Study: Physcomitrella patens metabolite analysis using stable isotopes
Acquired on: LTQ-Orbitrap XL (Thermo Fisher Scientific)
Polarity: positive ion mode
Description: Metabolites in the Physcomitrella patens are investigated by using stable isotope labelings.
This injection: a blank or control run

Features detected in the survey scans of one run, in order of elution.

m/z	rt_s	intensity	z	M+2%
352.233	2159	7.7e3	-	-
238.201	2159	3.9e3	-	-
289.237	2159	3.7e3	-	-
366.212	2159	3.0e3	-	-
478.265	2159	2.9e3	-	-
101.071	2162	1.1e4	-	-
562.359	2162	3.2e3	-	-
255.159	2164	8.4e3	-	-
300.217	2167	6.0e3	-	-
494.296	2167	6.0e3	-	-
462.306	2167	5.6e3	-	-
427.292	2167	4.3e3	-	-
282.251	2167	4.3e3	-	-
492.280	2167	3.7e3	-	-
348.274	2167	3.7e3	-	-
402.285	2167	3.1e3	-	-
329.196	2167	3.1e3	-	-
364.269	2169	1.4e4	-	-
390.285	2169	5.2e3	-	-
332.316	2169	5.1e3	-	-
406.262	2169	3.5e3	-	-
464.129	2169	3.1e3	-	-
392.228	2172	6.0e3	-	-
754.522	2172	4.4e3	-	-
250.991	2172	3.2e3	-	-
240.196	2175	2.0e4	-	-
408.277	2175	1.0e4	-	-
694.401	2175	7.3e3	-	-
402.249	2175	4.3e3	-	-
285.254	2175	3.6e3	-	-
510.327	2175	3.4e3	-	-
422.238	2175	3.3e3	-	-
550.322	2175	3.1e3	-	-
169.086	2175	3.0e3	-	-
516.310	2175	2.9e3	-	-
432.259	2177	5.9e3	-	-
508.312	2177	5.5e3	-	-
518.333	2177	4.0e3	-	-
434.311	2177	3.5e3	-	-
466.265	2177	3.4e3	-	-
350.253	2177	3.4e3	-	-
365.272	2177	3.3e3	-	-
347.262	2177	3.3e3	-	-
386.254	2177	3.1e3	-	-
271.227	2177	3.0e3	-	-
405.286	2177	2.9e3	-	-
505.389	2180	7.0e3	1	-
618.385	2180	6.9e3	-	-
778.523	2180	3.7e3	-	-
311.185	2180	3.6e3	-	-
510.291	2180	3.1e3	-	-
338.217	2182	6.6e3	-	-
175.133	2182	3.1e3	-	-
231.195	2185	7.4e3	-	-
344.207	2185	3.2e3	-	-
149.956	2187	6.0e3	-	-
541.290	2187	5.6e3	-	-
374.244	2187	3.2e3	-	-
176.972	2187	2.9e3	-	-
512.307	2187	2.9e3	-	-
288.253	2190	3.0e3	-	-
358.082	2190	2.9e3	-	-
374.290	2193	1.3e4	-	-
376.305	2193	6.0e3	-	-
170.469	2193	3.7e3	-	-
250.637	2193	3.5e3	-	-
412.254	2193	3.4e3	-	-
368.228	2193	3.1e3	-	-
478.301	2195	7.0e3	-	-
418.243	2195	4.9e3	-	-
249.169	2200	4.2e3	-	-
249.177	2200	3.3e3	-	-
342.264	2200	3.0e3	-	-
266.242	2202	9.8e3	-	-
188.630	2202	4.1e3	-	-
249.199	2205	2.6e4	1	-
249.218	2205	1.9e4	-	-
115.112	2205	1.9e4	-	-
336.274	2205	1.9e4	-	-
249.195	2205	1.9e4	-	-
287.162	2205	1.5e4	-	-
266.239	2205	1.4e4	-	-
249.190	2205	9.9e3	-	-
266.224	2205	9.3e3	-	-
266.246	2205	7.1e3	-	-
336.311	2205	6.1e3	-	-
249.154	2205	4.8e3	-	-
458.279	2205	4.8e3	-	-
188.622	2205	3.9e3	-	-
188.618	2205	3.6e3	-	-
738.499	2205	3.6e3	-	-
188.639	2205	3.6e3	-	-
188.645	2205	3.6e3	-	-
188.613	2205	3.4e3	-	-
348.123	2205	3.3e3	-	-
299.204	2205	3.2e3	-	-
350.290	2207	1.9e4	1	-
322.295	2207	8.5e3	-	-
117.091	2207	6.5e3	-	-
267.230	2207	4.3e3	-	-
